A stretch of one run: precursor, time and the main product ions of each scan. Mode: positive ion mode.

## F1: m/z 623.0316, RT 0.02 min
   Ion m/z    rel_int
---------------------
  623.0319        100
  558.0163         29
  541.0079          9
  540.0061         91
  478.9880          5
  477.9894         36
  475.9944         19
  455.9869         17
  415.9742         11
  413.9771         14
  393.9706         19
  351.9606          8
  331.9537          9
  289.9436          6

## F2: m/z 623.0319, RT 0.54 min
   Ion m/z    rel_int
---------------------
  623.0318        100
  558.0154         30
  541.0099         10
  540.0060         86
  477.9901         35
  475.9931         20
  457.9826          5
  455.9869         22
  415.9718         14
  413.9762         11
  393.9699         23
  351.9604          8
  331.9547         12
  289.9422          7

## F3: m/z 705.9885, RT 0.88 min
   Ion m/z    rel_int
---------------------
  430.9077          9
  362.9262         30
  294.9347          7
  242.9246          7
  226.9523        100
  216.9274          7
  158.9618         23

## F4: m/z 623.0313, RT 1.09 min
   Ion m/z    rel_int
---------------------
  623.0314        100
  558.0173         28
  541.0087         12
  540.0064         84
  477.9893         31
  475.9954         16
  457.9833          5
  455.9869         17
  415.9727         11
  413.9772         11
  393.9709         20
  351.9605          8
  331.9543          8
  289.9427          4

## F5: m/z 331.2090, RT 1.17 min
   Ion m/z    rel_int
---------------------
  268.9517          5
  242.9282          5
  223.8705          5
  215.1341          5
  214.1312        100
  197.1037         17
  188.9214          6
  164.1179          4
  158.9901          6
  156.0815         13
  155.0812         54
  134.9985          4
  119.0865          6
  118.0870         59

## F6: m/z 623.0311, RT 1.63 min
   Ion m/z    rel_int
---------------------
  623.0321        100
  558.0159         26
  541.0083         10
  540.0057         91
  477.9906         35
  475.9920         19
  457.9832          6
  455.9867         19
  415.9720         10
  413.9769         14
  393.9713         20
  351.9611          7
  331.9542          8
  289.9425          6

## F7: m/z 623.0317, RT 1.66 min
   Ion m/z    rel_int
---------------------
  623.0316        100
  558.0163         26
  541.0101         10
  540.0065         85
  477.9889         32
  475.9941         19
  455.9888         18
  415.9734         10
  413.9768         14
  393.9698         20
  353.9543          5
  351.9595          8
  331.9528         10
  289.9442          6

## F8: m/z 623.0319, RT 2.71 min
   Ion m/z    rel_int
---------------------
  623.0311        100
  558.0165         28
  541.0101         10
  540.0061         86
  477.9894         32
  475.9941         19
  457.9853          6
  455.9883         15
  415.9725         11
  413.9773         12
  393.9694         17
  351.9597          7
  331.9536         10
  289.9440          6

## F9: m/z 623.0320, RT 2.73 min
   Ion m/z    rel_int
---------------------
  623.0322        100
  558.0177         29
  541.0085         11
  540.0069         85
  477.9901         31
  475.9926         16
  455.9883         16
  415.9731         11
  413.9756         13
  393.9711         21
  353.9562          5
  351.9605          7
  331.9542         11
  289.9436          5

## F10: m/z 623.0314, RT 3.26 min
   Ion m/z    rel_int
---------------------
  623.0327        100
  558.0161         29
  541.0094         10
  540.0069         83
  477.9894         34
  475.9932         18
  457.9840          6
  455.9888         15
  415.9713         10
  413.9770         12
  393.9710         19
  351.9614          6
  331.9543         10
  289.9424          6

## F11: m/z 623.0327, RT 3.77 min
   Ion m/z    rel_int
---------------------
  623.0312        100
  558.0157         27
  541.0068         11
  540.0055         82
  477.9888         32
  475.9938         17
  457.9816          5
  455.9880         15
  415.9711         10
  413.9767         12
  393.9713         23
  353.9555          5
  351.9607          8
  331.9539         11

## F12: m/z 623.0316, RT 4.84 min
   Ion m/z    rel_int
---------------------
  623.0321        100
  558.0165         26
  541.0101         12
  540.0072         83
  477.9900         35
  475.9937         18
  455.9874         17
  415.9727         12
  413.9782         11
  395.9673          4
  393.9709         17
  391.9721          4
  351.9594          7
  331.9534         12

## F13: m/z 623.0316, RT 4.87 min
   Ion m/z    rel_int
---------------------
  623.0311        100
  558.0172         31
  541.0095         11
  540.0070         99
  478.9884          6
  477.9890         36
  475.9954         26
  455.9885         18
  415.9720         12
  413.9781         16
  395.9651          6
  393.9688         21
  351.9590          8
  331.9527         11

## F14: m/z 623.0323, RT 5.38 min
   Ion m/z    rel_int
---------------------
  623.0321        100
  558.0165         30
  541.0095         14
  540.0058         91
  477.9880         33
  475.9938         18
  457.9854          6
  455.9882         18
  415.9715         10
  413.9769         11
  393.9696         17
  351.9607          8
  331.9552         10
  289.9412          6

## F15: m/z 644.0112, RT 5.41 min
   Ion m/z    rel_int
---------------------
  644.0090        100
  603.6392          4
  602.0291          5
  558.0217          6
  549.8461          4
  494.7862          4
  464.9486          4
  450.8093          3
  346.8203          5

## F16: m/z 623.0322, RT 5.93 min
   Ion m/z    rel_int
---------------------
  623.0323        100
  558.0158         28
  541.0093          9
  540.0071         94
  477.9899         31
  475.9943         21
  457.9849          8
  455.9870         19
  415.9704         12
  413.9760         15
  393.9714         17
  351.9582          8
  331.9543         11
  289.9424          6

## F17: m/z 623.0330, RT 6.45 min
   Ion m/z    rel_int
---------------------
  623.0325        100
  558.0173         34
  541.0082         11
  540.0063         93
  477.9905         38
  475.9943         22
  455.9863         18
  415.9725         12
  413.9772         13
  393.9706         24
  351.9591          8
  331.9538         10
  291.9388          5
  289.9436          7

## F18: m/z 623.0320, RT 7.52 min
   Ion m/z    rel_int
---------------------
  623.0315        100
  558.0180         28
  541.0069          9
  540.0056         84
  477.9883         35
  475.9928         24
  457.9828          5
  455.9871         18
  415.9722         11
  413.9767         15
  393.9706         19
  351.9594          8
  331.9530         11
  289.9438          7

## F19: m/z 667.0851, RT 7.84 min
   Ion m/z    rel_int
---------------------
  664.2692          8
  624.0343         10
  623.0396         24
  622.0245        100
  621.9393          8
  519.3237          8
  511.2716          8
  315.1864         10
  256.8316          9
  228.9717          8
  191.0815         13
  163.0598         10
  127.0880         13
  110.0693          7

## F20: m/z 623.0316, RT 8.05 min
   Ion m/z    rel_int
---------------------
  623.0317        100
  558.0147         32
  541.0094          7
  540.0057         91
  477.9897         36
  475.9932         20
  457.9857          6
  455.9874         17
  415.9727         12
  413.9778         10
  393.9709         17
  351.9600          7
  331.9548         12
  289.9445          7

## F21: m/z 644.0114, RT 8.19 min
   Ion m/z    rel_int
---------------------
  644.0093        100
  641.3629          9
  641.2364          9
  602.0160         18
  598.3223          7
  549.9811          7
  527.2480         10
  427.0995         10
  422.9619          8
  367.8948          8
  314.2674          9
  219.0921          8
  189.1150          7
  169.0858          8

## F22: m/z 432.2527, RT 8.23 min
   Ion m/z    rel_int
---------------------
  432.2553        100
  389.1929          8
  387.1937         11
  369.8270          8
  244.1346         10
  221.1632         32
  182.1300         66
  179.1155          8
  137.0726         76
  132.0735          9
  129.1075          9
  125.0746          9
  110.0592         11
  108.0481         10

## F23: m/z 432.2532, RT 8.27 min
   Ion m/z    rel_int
---------------------
  432.2503        100
  388.1769          6
  387.1933         14
  294.2158         11
  267.1653          6
  266.2183          6
  250.1629          6
  249.1574         23
  221.1652         32
  183.1296          8
  182.1287         66
  176.0013          6
  137.0691         51
  125.0695         11

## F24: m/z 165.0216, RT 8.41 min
   Ion m/z    rel_int
---------------------
  165.0225         11
  151.0229        100
  133.0428         13
  133.0150         90
  124.9863         12
  124.9714         14
  124.0898         11
  121.0896         14
  120.0835         23
  115.0061         12
   96.9916         17

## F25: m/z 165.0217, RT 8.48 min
   Ion m/z    rel_int
---------------------
  151.1051         12
  151.0250        100
  139.1237          9
  133.0143         43
  132.9645         13
  114.9506         13
  103.0598         14

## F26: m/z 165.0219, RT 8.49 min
   Ion m/z    rel_int
---------------------
  161.0130         12
  151.0479         14
  151.0228        100
  149.0457         18
  133.0137         43
  120.0917         12
  120.0543         15
  118.8667         13
  114.9926         15
  114.9541         16
  105.0326         16

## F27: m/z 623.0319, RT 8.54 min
   Ion m/z    rel_int
---------------------
  623.0317         96
  558.0172         30
  541.0096         10
  540.0055        100
  477.9891         35
  475.9933         25
  457.9830          7
  455.9873         18
  415.9730         15
  413.9767         14
  393.9701         25
  351.9595         13
  331.9543         14
  289.9429          6

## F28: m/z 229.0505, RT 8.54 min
   Ion m/z    rel_int
---------------------
  212.9492          6
  182.1014         14
  181.0968        100
  153.1024          6
  126.0740          6
  125.0709         16

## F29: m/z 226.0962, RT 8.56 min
   Ion m/z    rel_int
---------------------
  203.9369          5
  202.9647          6
  199.1446          5
  181.0964        100
  166.9497          5
  165.0227         14
  153.0999          7
  153.0640          4
  151.1149          6
  149.9073          8
  140.1064          5
  135.0944          7
  125.0730         22
  114.1266          5

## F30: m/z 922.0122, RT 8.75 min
   Ion m/z    rel_int
---------------------
  922.0116        100
  780.2189          4
  676.0379          4
  611.7954          4
  581.2854          4
  520.0628          5
  503.1073          4
  502.8920          4
  301.0393          4
  262.9827          4
  247.0513          4
  233.1255         11
  216.0638          6
  212.1551          5

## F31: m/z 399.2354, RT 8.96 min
   Ion m/z    rel_int
---------------------
  399.2389        100
  356.1928          7
  354.1832          6
  319.0929         19
  311.9181          9
  285.0978          7
  283.0486          7
  268.1029          8
  253.1400          6
  212.1173          6
  198.1295          7
  157.1345         12
  143.0094          6
  117.9603          7

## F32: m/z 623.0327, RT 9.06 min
   Ion m/z    rel_int
---------------------
  623.0319        100
  558.0154         29
  541.0103         10
  540.0056         87
  477.9891         37
  475.9928         18
  455.9869         20
  415.9725         12
  413.9765         14
  393.9721         16
  351.9619          8
  331.9539          9
  289.9428          8
  269.9367          5

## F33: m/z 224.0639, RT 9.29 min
   Ion m/z    rel_int
---------------------
  210.0078         28
  209.0122        100
  207.0359         44
  207.0153         32
  206.9864         74
  205.9306         28
  192.9928         27
  191.0030         91
  174.9352         29
  173.1188         30
  170.0353         28
  154.1193         33
  135.0448         29
  108.0800         27

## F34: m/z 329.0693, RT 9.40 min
   Ion m/z    rel_int
---------------------
  329.0693         11
  283.1123          9
  282.1561          8
  247.0465         15
  229.0391        100
  225.0419          8
  215.0294         17
  213.0622          9
  211.0290         41
  205.0393         26
  197.0149         13
  193.0149         18
  187.0342          8
  132.9970          9

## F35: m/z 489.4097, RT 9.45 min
   Ion m/z    rel_int
---------------------
  489.4083         37
  446.3456          7
  445.3534         34
  444.3485        100
  426.3385          6
  316.1168          4
  175.0366          7

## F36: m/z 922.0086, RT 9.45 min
   Ion m/z    rel_int
---------------------
  922.0056        100
  758.9448          4
  682.9198          5
  567.0194          4
  452.9477          5
  377.1686          5
  330.2721          5
  313.1753          5
  260.0687          5
  185.1152          4
  166.9252          4
  156.0928          5
  135.0539          5
  125.0579          5

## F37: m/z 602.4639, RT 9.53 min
   Ion m/z    rel_int
---------------------
  602.4614        100
  586.4327          5
  585.4464         11
  584.2335          3
  530.9853          3
  297.1733          3
  251.1515         29
  236.9106          3
  208.8869          3
  206.1259          3
  173.0735          4
  149.0931          3
  142.1217          3
   97.1021          4

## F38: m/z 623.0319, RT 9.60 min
   Ion m/z    rel_int
---------------------
  623.0308        100
  558.0169         30
  541.0059          8
  540.0061         90
  478.9901          6
  477.9909         38
  475.9925         14
  455.9878         17
  415.9726         13
  413.9738         12
  393.9705         17
  351.9618          9
  331.9539         11
  289.9420          7

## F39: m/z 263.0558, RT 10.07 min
   Ion m/z    rel_int
---------------------
  246.1262          4
  246.0734         18
  245.0693        100
  228.1103          4
  217.0765         22
  209.1137          4
  185.9504          5
  173.0934          5

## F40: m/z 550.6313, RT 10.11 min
   Ion m/z    rel_int
---------------------
  550.6295        100
  538.1406          7
  506.2033          7
  450.9681          7
  419.0028          8
  322.2364          8
  316.9570          7
  312.3068          8
  304.8722          9
  265.0197          7
  264.1263          7
  262.1703          7
  227.0534          7
  181.0226          7

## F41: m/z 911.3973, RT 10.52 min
   Ion m/z    rel_int
---------------------
  468.1989         10
  467.1952         33
  439.1928          4
  438.2022         19
  437.1934        100

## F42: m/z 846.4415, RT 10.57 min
   Ion m/z    rel_int
---------------------
  438.1968          9
  437.1936        100
  416.2171         14
  415.2106         56
  281.1382         21
  135.0808         24
  129.0541          5
  120.0901          6
  119.0862         50

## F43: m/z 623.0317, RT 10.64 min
   Ion m/z    rel_int
---------------------
  623.0316         94
  558.0188         31
  540.0065        100
  477.9891         37
  475.9959         22
  457.9842          6
  455.9854         12
  415.9728         13
  413.9760         13
  393.9713         17
  351.9616          6
  331.9547          9
  329.9592          5
  289.9419          7

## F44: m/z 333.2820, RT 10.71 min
   Ion m/z    rel_int
---------------------
  301.0609          6
  299.0685          7
  255.1999         10
  229.0214          8
  227.0171         17
  226.0430         11
  225.0421        100
  224.0698          8
  223.0632         35
  207.0363          9
  191.1754          6
  151.0760          8
  149.0610          7
  123.1206          7

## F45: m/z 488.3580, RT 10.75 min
   Ion m/z    rel_int
---------------------
  473.3463          6
  472.3368         17
  471.3354         26
  444.3539          7
  173.0800          5
  138.0512          7
  137.0465        100
  136.0615         23

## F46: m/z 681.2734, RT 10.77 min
   Ion m/z    rel_int
---------------------
  681.2717        100
  679.4616          9
  637.2857          7
  636.2698          7
  622.0338         10
  591.2770         27
  437.1933         19
  347.0322          8
  287.1456          9
  284.2947          9
  205.0477          8
  202.9656          7
  123.0419         10
  122.0767          6

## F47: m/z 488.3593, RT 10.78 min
   Ion m/z    rel_int
---------------------
  488.3577         11
  472.3323         13
  471.3346         28
  445.3432          4
  444.3542          7
  149.1310          4
  137.0462        100

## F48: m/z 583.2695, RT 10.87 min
   Ion m/z    rel_int
---------------------
  583.2719        100
  580.5942         10
  558.0179          6
  434.1762          5
  411.0233          6
  359.2129          6
  337.2287          5
  271.1579          6
  239.0817          5
  233.0875          7
  232.0032          6
  144.9516          5
  128.0438          5
  109.0343          7

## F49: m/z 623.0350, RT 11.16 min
   Ion m/z    rel_int
---------------------
  623.0308        100
  558.0157         35
  541.0026         12
  540.0044         95
  478.9877          9
  477.9909         42
  475.9960         17
  455.9874         18
  415.9696          9
  413.9767         10
  393.9687         22
  331.9517         11
  289.9409         10
  287.9433          9

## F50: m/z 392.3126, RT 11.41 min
   Ion m/z    rel_int
---------------------
  392.3145        100
  390.3053         10
  377.2827          6
  336.1653          7
  312.3279          8
  264.1934         20
  250.1777         45
  225.0078          7
  224.0649          7
  201.0292          6
  181.0874          6
  149.0254          7
  147.1149          7
  145.0101          9

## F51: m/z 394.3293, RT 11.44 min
   Ion m/z    rel_int
---------------------
  394.3304         82
  392.3113        100
  353.2427          5
  333.2049          5
  277.1339          5
  250.1774         18
  236.1609         16
  220.1787          5
  193.1304          5
  149.0208          7
  133.0708          5
  125.0788          5
  103.0533          5
   99.0435          5

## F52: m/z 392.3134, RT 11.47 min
   Ion m/z    rel_int
---------------------
  392.3161        100
  376.2747          5
  356.2543          6
  333.1949         10
  279.1524          5
  250.1733         12
  237.1627          5
  236.1576         16
  231.0250          6
  221.0847          7
  199.0184          5
  185.0618          5
  180.0683          6
  149.0200         10

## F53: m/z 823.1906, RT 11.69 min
   Ion m/z    rel_int
---------------------
  823.1860         17
  821.4022          7
  555.9959          7
  555.0211         10
  554.0081        100
  511.3601          7
  415.2834          7
  390.3025         11
  343.2180         12
  287.2396          8
  205.0847          7
  197.0852          7
  193.0887          8
  103.0760         11

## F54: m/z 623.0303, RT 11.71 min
   Ion m/z    rel_int
---------------------
  623.0332        100
  558.0151         28
  540.0056         94
  477.9913         28
  475.9912         21
  457.9818          8
  455.9858         18
  415.9737         13
  413.9769         12
  393.9713         21
  351.9600         10
  331.9544         10
  311.9442          7
  289.9438         10

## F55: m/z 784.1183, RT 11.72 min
   Ion m/z    rel_int
---------------------
  784.1247        100
  782.5082          8
  554.0087         10
  414.3101         11
  390.2978         81
  361.2371         10
  335.1769         10
  286.1622         26
  283.2696          8
  229.1068         13
  193.0793          9
  169.0816         11
  159.1196          8
  141.0538          9

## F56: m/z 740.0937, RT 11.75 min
   Ion m/z    rel_int
---------------------
  740.0959        100
  391.2899          8
  390.2979         16
  345.0149          5
  343.2157          6
  329.0107          5
  283.1240          6
  256.1440          6
  243.1365          8
  242.1355         18
  189.1163          5
  185.0790         13
  179.1040          5
  169.0906          6

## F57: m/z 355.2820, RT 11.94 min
   Ion m/z    rel_int
---------------------
  355.2800        100
  353.3637          6
  353.2620          8
  295.2144          6
  295.1510          6
  279.2677          5
  268.0782          7
  245.2365          6
  223.0953          7
  211.1494          6
  197.0785          7
  181.0831          5
  175.1128          6
  109.1026         11

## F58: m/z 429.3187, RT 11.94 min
   Ion m/z    rel_int
---------------------
  429.3157        100
  427.2399          9
  426.3387         11
  409.2961          7
  384.2451          8
  382.2307         14
  298.1671         17
  282.2754         12
  261.1503          7
  167.1073          7
  161.1283          7
  122.0680          7
  109.1026          7
  109.0398          7

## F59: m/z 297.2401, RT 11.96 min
   Ion m/z    rel_int
---------------------
  297.2386        100
  265.0157          9
  254.1357         12
  251.1124          7
  237.1065          8
  229.1462          7
  210.1242          6
  184.1015          6
  171.0151          6
  158.1054         10
  149.1354         12
  137.1149          7
  134.1050          7
  129.0170          9

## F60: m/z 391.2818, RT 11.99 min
   Ion m/z    rel_int
---------------------
  391.2810        100
  389.2978          8
  389.2503         13
  332.1137          5
  229.1173          6
  221.1171          5
  202.0941          8
  183.0605          5
  173.1002          5
  160.0601          6
  151.0732          6
  149.0229          8
  111.0420          6
  109.1126          5

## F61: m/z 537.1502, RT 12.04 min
   Ion m/z    rel_int
---------------------
  357.0665         15
  356.0722         35
  355.0694         87
  301.0622         15
  299.0609         54
  286.0113         26
  285.0086         54
  282.2793        100
  281.2974         20
  268.9771         16
  225.0445         44
  224.0652         16
  223.0665         48
  167.0581         14

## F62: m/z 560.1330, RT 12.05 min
   Ion m/z    rel_int
---------------------
  560.1300        100
  359.0652         17
  358.0693         18
  357.0687         28
  305.0199         11
  302.0591         10
  301.0610         37
  300.0655         13
  228.0412         13
  227.0438         15
  226.0419         14
  225.0613         24
  224.0628         11
  223.0644         14

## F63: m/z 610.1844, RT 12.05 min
   Ion m/z    rel_int
---------------------
  418.9972         17
  373.0781         14
  357.0696         16
  356.0698         26
  355.0700        100
  303.0186         14
  300.0579         11
  299.0617         47
  285.0100         51
  266.9994         10
  241.0933         10
  239.0960         54
  167.0553         37
  149.0458          9

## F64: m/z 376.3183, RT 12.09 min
   Ion m/z    rel_int
---------------------
  376.3176        100
  374.3730          4
  374.3091         11
  374.2794          9
  373.2908          6
  322.3064          5
  321.1839          5
  316.2609          4
  185.0966          5
  181.0853          5
  169.0832          6
  155.0857          5
  137.0999          5
  107.0867          7

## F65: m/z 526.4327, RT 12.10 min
   Ion m/z    rel_int
---------------------
  524.6013         30
  524.3254          7
  523.6005        100
  338.1567          7
  327.1993         20
  300.3499          8
  299.2990          7
  283.1303         10
  275.1862          7
  221.1375         10
  214.9786          7
  177.1110         18
  133.0864         35
  125.0965         11

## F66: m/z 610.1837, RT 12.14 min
   Ion m/z    rel_int
---------------------
  418.9958         24
  400.9848         12
  357.0706         20
  356.0694         40
  355.0700        100
  303.0213         14
  300.0602         13
  299.0621         50
  286.0081         17
  285.0100         48
  266.9977         12
  240.0960         17
  239.0945         59
  167.0560         28

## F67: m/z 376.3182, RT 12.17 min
   Ion m/z    rel_int
---------------------
  376.3182        100
  374.3036         29
  374.2676          9
  317.2651          4
  297.0581          5
  218.1597          4
  165.0999          4
  161.1316          4
  161.0916          4
  154.1544          4
  148.1073          4
  123.0794          4
  119.0428          5
  107.0853          5

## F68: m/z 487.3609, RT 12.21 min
   Ion m/z    rel_int
---------------------
  487.3633        100
  485.3444          4
  450.3546          4
  444.3461          5
  331.2161          3
  311.1494          4
  294.2114          3
  279.1198          3
  253.1095          4
  248.1759          4
  225.0777          4
  195.0987          4
  152.0706          3
  123.0449          4

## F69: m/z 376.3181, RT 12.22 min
   Ion m/z    rel_int
---------------------
  376.3181        100
  374.3005         92
  358.2393          6
  321.1350          8
  319.1452          5
  317.2041          5
  271.1909          5
  241.1254          6
  203.1771          6
  190.1263          7
  179.0728          5
  147.1180          6
  125.1249          6
   99.0449          5

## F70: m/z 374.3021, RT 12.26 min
   Ion m/z    rel_int
---------------------
  374.3026        100
  372.2783          4
  317.1990          6
  314.1577          6
  247.0140          4
  243.1757          5
  239.0805          5
  228.9965          4
  227.0238          5
  225.1097          4
  215.1680          5
  211.0907          4
  206.1096          5
  107.0912          5

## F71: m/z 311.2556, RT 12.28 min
   Ion m/z    rel_int
---------------------
  311.2552        100
  309.3306         11
  295.2312          6
  268.1690          6
  266.1389         12
  226.1310          7
  212.1315          6
  211.1172          6
  165.0959          6
  152.1071          8
  137.0985          5
  111.0663          6
  107.0899          6
   95.0885          6

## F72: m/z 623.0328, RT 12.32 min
   Ion m/z    rel_int
---------------------
  623.0325        100
  559.0224          7
  558.0158         26
  541.0110         11
  540.0051         90
  477.9890         28
  475.9930         20
  457.9848          7
  455.9825         13
  415.9747         13
  413.9755         11
  393.9699         23
  331.9515          7
  289.9443          9

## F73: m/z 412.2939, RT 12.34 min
   Ion m/z    rel_int
---------------------
  377.3172         21
  376.3182        100

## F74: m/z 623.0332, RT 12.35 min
   Ion m/z    rel_int
---------------------
  623.0335        100
  558.0219         28
  541.0107          9
  540.0067         92
  477.9910         31
  475.9859         27
  455.9858         11
  415.9698         13
  413.9770         11
  393.9675         26
  351.9620         16
  331.9567          9
  289.9406         15
  125.9899          8

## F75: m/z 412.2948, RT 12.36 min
   Ion m/z    rel_int
---------------------
  377.3206         25
  376.3175        100

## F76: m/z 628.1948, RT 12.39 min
   Ion m/z    rel_int
---------------------
  373.0856         12
  371.1031         12
  359.0269         25
  357.0679         23
  356.0681         36
  355.0701        100
  303.0184         10
  300.0642         13
  299.0617         71
  285.0090         36
  281.0487         12
  225.0443         38
  223.0651         46
  167.0552         12

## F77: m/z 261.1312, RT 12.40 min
   Ion m/z    rel_int
---------------------
  261.1282        100
  220.1213         11
  220.0457          8
  218.1849          7
  216.1001          6
  204.1173          6
  186.0448          5
  177.1154          7
  168.0773          8
  165.0993          5
  148.0951          8
  123.0797         14
   97.0625          7

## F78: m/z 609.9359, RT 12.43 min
   Ion m/z    rel_int
---------------------
  593.3392         14
  517.2678         16
  373.0820         14
  371.0962         14
  357.0601         24
  356.0721         28
  355.0688        100
  303.0188         18
  299.0627         24
  285.0083         21
  223.0679         27
  175.1331         44
  163.0759         13
  117.0905         15

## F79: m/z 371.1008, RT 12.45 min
   Ion m/z    rel_int
---------------------
  369.4226         10
  369.2953        100
  369.1945         10
  368.4198         11
  304.0171         11
  299.0618         21
  295.1558         10
  287.0972         17
  285.0068         15
  271.2027         11
  267.9980         11
  267.0078         18
  212.1636          9
   95.0495         12

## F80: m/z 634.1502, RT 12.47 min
   Ion m/z    rel_int
---------------------
  634.1442        100
  375.0954         20
  374.0952         23
  362.0242         21
  359.0605         29
  358.0691         44
  357.0700         53
  356.0755         27
  302.0502         21
  301.0611         46
  300.0611         45
  299.0611         40
  287.0035         23
  223.0625         36

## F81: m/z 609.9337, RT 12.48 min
   Ion m/z    rel_int
---------------------
  608.3709         44
  607.3230         36
  607.2740         35
  356.0670         58
  355.0715        100
  291.2195         39
  285.0150         62
  233.1738         77
  226.1781         37
  186.1261         54
  175.1360         72
  175.0498         54
  157.1210         48
  117.0909         83

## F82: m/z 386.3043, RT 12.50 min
   Ion m/z    rel_int
---------------------
  386.3048        100
  369.3052          6
  341.2761          7
  313.2610          6
  295.0714          9
  285.2183          6
  211.0958          8
  203.1120          6
  197.0775         10
  149.1340          7
  141.0703          6
  123.0434          6
  115.0929          6
  114.0883          5

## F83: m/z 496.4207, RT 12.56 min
   Ion m/z    rel_int
---------------------
  494.5649        100
  479.3897          7
  458.2990          8
  452.2694          7
  451.2623          9
  386.2390          7
  365.1673         12
  239.1367          8
  231.0325          7
  229.1048          7
  227.0233         18
  211.0272         20
  121.0636          7
  109.1011         16

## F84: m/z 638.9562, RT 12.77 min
   Ion m/z    rel_int
---------------------
  506.3354         34
  407.2976         48
  373.2799         35
  291.2133         41
  233.1814         85
  206.1392         42
  175.1294         51
  175.0943         35
  153.0894         44
  145.0536         37
  141.0520         35
  137.1018         37
  117.1293         34
  117.0895        100

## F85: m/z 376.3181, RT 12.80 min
   Ion m/z    rel_int
---------------------
  376.3190        100
  374.1654          7
  361.3149          8
  361.2159          6
  314.2579          6
  235.0890          6
  228.1847          6
  213.1674          6
  195.1064          7
  179.0705          6
  162.0972          8
  152.0827          7
  149.1348          8
  138.1007          8

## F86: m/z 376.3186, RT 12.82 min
   Ion m/z    rel_int
---------------------
  376.3168        100
  358.2946          6
  315.1559         10
  235.1383          7
  227.1761          5
  226.2057          6
  219.1396          5
  179.1039          7
  163.1190          5
  161.0948          5
  153.1262          5
  149.1031          6
  147.0808          6
  111.0841          5

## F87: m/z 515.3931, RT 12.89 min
   Ion m/z    rel_int
---------------------
  515.3910        100
  513.3514          4
  513.2057          4
  481.2828          3
  457.2806          3
  455.2937          3
  383.2056          4
  255.1271          3
  205.0877          3
  198.1886          3
  183.0673          3
  177.0754          3
  149.0264          3
  137.1344          3

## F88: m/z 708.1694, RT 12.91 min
   Ion m/z    rel_int
---------------------
  708.1689         94
  362.0251         31
  361.0263         63
  358.0655         54
  357.0679        100
  356.0710         34
  355.0692         44
  301.0593         58
  300.0596         47
  299.0637         37
  285.0130         34
  224.0661         33
  223.0643         50
  167.0567         31

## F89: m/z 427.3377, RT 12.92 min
   Ion m/z    rel_int
---------------------
  427.3383        100
  408.2964          5
  382.2561          5
  298.1629          5
  267.1211          6
  237.1070         12
  229.1950          4
  223.0983          5
  209.0777          5
  193.1319          6
  173.0172          5
  171.0145          5
  165.0558          6
  123.0432          8

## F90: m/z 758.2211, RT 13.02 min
   Ion m/z    rel_int
---------------------
  503.1056         21
  429.0890         23
  415.0354         25
  360.0275         18
  359.0293         62
  355.0690         25
  341.0173         19
  301.0623         15
  300.0636         42
  299.0614        100
  281.0522         17
  239.0952         39
  225.0437         23
  167.0564         49

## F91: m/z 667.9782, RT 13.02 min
   Ion m/z    rel_int
---------------------
  665.4279         28
  665.3689         16
  547.3036         25
  385.1884         19
  371.2411         23
  351.1737         23
  331.2029         19
  233.1750         34
  186.1227         25
  175.1341        100
  157.1248         19
  123.0441         25
  117.0930         44
  115.0780         26

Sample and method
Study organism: Colostethus panamansis
Mass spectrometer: maXis
Setting: ventral skin
Medium: R2A broth
Extract: ethyl acetate
Dataset: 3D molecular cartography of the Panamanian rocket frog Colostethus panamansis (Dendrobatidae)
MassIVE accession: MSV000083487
